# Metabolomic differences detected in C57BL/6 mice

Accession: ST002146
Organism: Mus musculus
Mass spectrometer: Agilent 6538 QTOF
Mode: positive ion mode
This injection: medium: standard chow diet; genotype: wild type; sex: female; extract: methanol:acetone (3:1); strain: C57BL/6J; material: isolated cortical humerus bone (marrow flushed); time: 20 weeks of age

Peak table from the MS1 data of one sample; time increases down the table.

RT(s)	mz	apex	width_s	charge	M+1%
1169	233.109	1.3e3	15	-	-
1170	178.024	1.9e3	26	-	-
1175	125.984	1.9e3	128	-	-
1175	215.083	1.1e3	12	-	-
1176	301.140	1.9e3	12	-	-
1177	217.097	3.7e3	23	-	-
1179	130.998	2.7e3	14	-	-
1179	120.010	1.8e3	34	-	-
1179	138.101	1.6e3	19	-	-
1179	297.164	1.5e3	46	-	-
1181	168.933	3.0e3	15	-	-
1181	220.932	1.9e3	44	-	-
1181	250.174	1.4e3	76	-	-
1181	277.210	1.3e3	38	-	-
1181	172.861	1.2e3	10	-	-
1183	231.905	1.5e3	26	-	-
1185	156.887	2.5e3	34	-	-
1185	120.078	1.3e3	35	-	-
1187	126.124	2.3e3	27	-	-
1187	121.968	1.5e3	143	-	-
1187	178.903	1.4e3	19	-	-
1188	297.158	1.3e3	7	-	-
1190	141.953	8.6e3	18	-	-
1190	110.945	3.9e3	22	-	-
1190	158.976	3.5e3	41	-	-
1190	128.069	1.4e3	15	-	-
1192	175.915	2.6e3	161	-	-
1194	301.134	1.9e3	75	-	-
1194	125.091	1.9e3	8	-	-
1195	217.097	3.8e3	18	-	-
1195	130.922	3.7e3	18	-	-
1195	111.943	2.7e3	90	-	-
1195	240.953	1.8e3	18	-	-
1195	191.938	1.2e3	8	-	-
1196	150.933	1.5e3	16	-	-
1196	307.254	1.3e3	22	-	-
1196	205.905	1.2e3	35	-	-
1196	160.176	1.2e3	34	-	-
1198	102.937	3.9e3	223	-	-
1198	102.053	3.4e3	57	-	-
